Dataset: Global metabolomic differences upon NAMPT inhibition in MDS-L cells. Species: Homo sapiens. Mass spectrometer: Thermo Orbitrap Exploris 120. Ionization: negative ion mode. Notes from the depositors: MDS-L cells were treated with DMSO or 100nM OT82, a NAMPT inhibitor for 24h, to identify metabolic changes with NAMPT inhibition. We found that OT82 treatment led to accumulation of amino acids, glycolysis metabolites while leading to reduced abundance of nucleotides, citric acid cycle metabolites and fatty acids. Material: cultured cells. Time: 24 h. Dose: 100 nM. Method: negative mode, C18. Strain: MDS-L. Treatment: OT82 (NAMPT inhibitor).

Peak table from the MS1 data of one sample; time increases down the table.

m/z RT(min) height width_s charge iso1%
156.030 0.55 4.5e4 2 - -
217.854 0.55 3.2e4 2 - -
302.534 0.55 3.4e5 3 2 24
270.932 0.55 2.2e5 1 - -
358.948 0.55 9.8e4 1 - -
473.082 0.55 6.3e4 2 - -
290.966 0.55 3.9e4 2 - -
536.069 0.55 3.8e4 2 - -
269.916 0.55 3.8e4 1 - -
128.527 0.55 3.2e4 2 - -
261.073 0.55 3.0e4 2 - -
272.089 0.55 2.5e4 2 - -
178.973 0.56 3.7e5 1 - -
254.959 0.56 2.9e5 1 - -
213.908 0.56 2.3e5 1 - -
401.051 0.56 1.9e5 2 - -
212.910 0.56 1.4e5 2 - -
183.996 0.56 1.3e5 4 - -
236.948 0.56 1.1e5 2 - -
164.957 0.56 8.2e4 1 - -
166.994 0.56 7.9e4 9 - -
240.943 0.56 7.6e4 1 - -
378.981 0.56 6.8e4 2 - -
87.045 0.56 6.2e4 5 - -
238.981 0.56 5.6e4 1 - -
178.960 0.56 5.5e4 1 - -
284.911 0.56 4.2e4 1 - -
490.060 0.56 3.4e4 2 - -
79.018 0.56 2.6e4 8 - -
194.901 0.56 2.9e5 3 - -
198.893 0.56 1.3e5 3 - -
124.040 0.56 9.5e4 3 - -
336.888 0.56 8.2e4 2 - -
274.904 0.56 8.1e4 1 - -
214.906 0.56 7.2e4 1 - -
216.919 0.56 6.9e4 1 - -
96.020 0.56 3.7e4 3 - -
418.039 0.56 2.2e5 3 - -
418.030 0.56 2.0e5 3 - -
86.025 0.56 1.5e5 3 - -
194.928 0.56 1.5e5 1 - -
434.864 0.56 7.6e4 2 - -
486.920 0.56 7.4e4 2 - -
101.061 0.56 7.4e4 6 - -
230.530 0.56 7.2e4 2 - -
282.953 0.56 5.0e4 2 - -
370.003 0.56 4.4e4 2 - -
353.005 0.56 4.4e4 1 - -
143.108 0.56 3.7e4 2 - -
288.948 0.56 3.1e4 4 - -
458.948 0.57 1.2e5 2 - -
121.030 0.57 1.1e5 4 - -
232.902 0.57 6.3e4 2 - -
476.958 0.57 5.7e4 2 - -
135.895 0.57 3.7e5 4 - -
137.892 0.57 1.5e5 1 - -
192.959 0.57 1.2e5 1 - -
556.924 0.57 8.8e4 2 - -
216.051 0.57 7.0e4 3 - -
436.966 0.58 3.0e5 4 - -
512.823 0.58 1.6e5 4 - -
87.009 0.58 1.5e5 6 - -
341.004 0.58 1.1e5 3 - -
142.975 0.58 8.8e4 2 - -
289.068 0.58 7.2e4 2 - -
366.960 0.58 3.8e5 4 - -
71.014 0.58 2.7e5 6 - -
308.978 0.58 2.7e5 2 - -
709.122 0.58 2.4e5 4 - -
178.884 0.58 2.2e5 4 - -
534.943 0.58 2.1e5 4 - -
132.900 0.58 1.7e5 2 - -
484.987 0.58 1.1e5 2 - -
566.051 0.58 9.6e4 3 - -
481.977 0.59 2.9e5 3 - -
388.944 0.59 2.7e5 3 - -
230.991 0.59 2.6e5 4 - -
402.011 0.59 2.6e5 4 - -
282.963 0.59 1.8e5 4 - -
268.974 0.59 1.6e5 4 - -
240.051 0.59 1.3e5 2 - -
210.028 0.59 1.3e5 1 - -
552.953 0.59 1.1e5 2 - -
167.837 0.59 1.0e5 2 - -
500.972 0.59 9.8e4 2 - -
268.937 0.59 1.5e5 4 - -
169.834 0.59 1.4e5 3 - -
159.528 0.59 1.1e5 4 - -
175.025 0.59 1.1e5 3 - -
472.977 0.59 7.8e4 3 - -
165.040 0.59 7.6e4 1 - -
147.959 0.60 2.4e5 19 - -
98.967 0.60 1.9e5 2 - -
269.436 0.60 1.6e5 4 - -
304.061 0.60 1.6e5 3 - -
212.980 0.60 1.1e5 4 - -
166.975 0.60 9.5e4 2 - -
684.831 0.60 2.5e5 3 - -
266.958 0.60 2.3e5 4 - -
545.795 0.60 2.0e5 4 - -
170.046 0.60 1.1e5 4 - -
98.956 0.61 3.7e5 4 - -
364.944 0.61 3.2e5 5 - -
254.913 0.61 2.6e5 3 - -
197.022 0.61 2.3e5 4 - -
385.818 0.61 1.9e5 4 - -
414.846 0.61 1.6e5 4 - -
340.993 0.61 1.6e5 5 - -
405.982 0.61 1.3e5 1 - -
448.815 0.61 1.1e5 4 - -
402.064 0.61 9.2e4 4 - -
431.036 0.61 8.9e4 4 - -
442.017 0.61 3.7e5 2 - -
433.943 0.61 2.7e5 2 - -
102.056 0.61 2.4e5 2 - -
867.897 0.61 2.0e5 2 - -
334.880 0.61 2.0e5 3 - -
358.003 0.61 1.9e5 2 - -
241.012 0.61 1.4e5 4 - -
284.978 0.61 1.4e5 3 - -
129.019 0.61 1.4e5 4 - -
313.044 0.61 1.0e5 3 - -
446.820 0.61 3.2e5 3 - -
288.778 0.61 2.8e5 4 - -
288.448 0.61 2.0e5 2 - -
445.053 0.61 1.7e5 3 - -
201.071 0.61 1.2e5 4 - -
280.949 0.62 3.8e5 2 - -
531.919 0.62 3.3e5 2 - -
272.018 0.62 2.4e5 4 - -
417.020 0.62 2.4e5 4 - -
629.896 0.62 2.2e5 2 - -
145.014 0.62 2.2e5 4 - -
706.813 0.62 1.3e5 4 - -
189.041 0.62 1.3e5 3 - -
163.025 0.62 1.1e5 4 - -
769.920 0.62 2.6e5 2 - -
80.963 0.62 2.2e5 3 - -
111.009 0.62 2.1e5 2 - -
603.965 0.62 1.6e5 2 - -
72.993 0.62 9.3e4 4 - -
161.046 0.63 3.9e5 7 - -
260.026 0.63 3.8e5 5 - -
88.988 0.63 3.1e5 1 - -
156.030 0.63 2.7e5 4 - -
425.081 0.63 2.7e5 4 - -
227.838 0.63 2.6e5 3 - -
722.778 0.63 2.6e5 2 - -
245.043 0.63 2.5e5 1 - -
136.948 0.63 2.4e5 3 - -
88.040 0.63 2.2e5 4 - -
252.893 0.63 1.9e5 3 - -
188.866 0.63 3.6e5 2 - -
189.864 0.63 3.2e5 2 - -
220.033 0.63 2.5e5 1 - -
296.895 0.63 2.2e5 2 - -
165.040 0.63 1.7e5 1 - -
144.870 0.64 3.3e5 1 - -
238.863 0.65 3.1e5 2 - -
576.598 0.65 4.0e5 1 - -
640.579 0.65 3.5e5 1 - -
816.451 0.65 3.2e5 1 - -
145.062 0.65 3.8e5 3 - -
622.855 0.67 3.7e5 1 - -
494.873 0.67 3.4e5 1 - -
564.896 0.67 3.1e5 2 - -
219.045 0.67 3.1e5 2 - -
538.837 0.67 3.1e5 1 - -
578.873 0.67 3.0e5 3 - -
87.009 0.67 3.0e5 2 - -
506.937 0.67 2.6e5 4 - -
422.899 0.67 2.5e5 3 - -
602.918 0.67 2.8e5 3 - -
712.889 0.67 2.6e5 2 - -
644.884 0.67 2.1e5 2 - -
794.891 0.67 2.0e5 1 - -
246.895 0.68 2.0e5 2 - -
127.997 0.68 1.4e5 4 - -
490.907 0.68 3.6e5 3 - -
808.908 0.68 3.5e5 2 - -
654.930 0.68 3.3e5 3 - -
584.863 0.68 3.3e5 4 - -
194.989 0.68 3.2e5 3 - -
734.937 0.68 2.8e5 3 - -
642.822 0.68 2.3e5 3 - -
132.946 0.68 2.2e5 4 - -
438.893 0.68 2.1e5 5 - -
654.849 0.68 2.0e5 2 - -
816.940 0.68 1.7e5 2 - -
564.859 0.68 1.7e5 1 - -
506.901 0.69 3.9e5 5 - -
275.054 0.69 3.6e5 2 - -
750.950 0.69 3.6e5 5 - -
748.870 0.69 3.5e5 5 - -
562.881 0.69 3.3e5 3 - -
130.944 0.69 3.1e5 3 - -
572.910 0.69 3.0e5 3 - -
668.928 0.69 3.0e5 5 - -
520.897 0.69 2.6e5 4 - -
225.024 0.69 2.5e5 2 - -
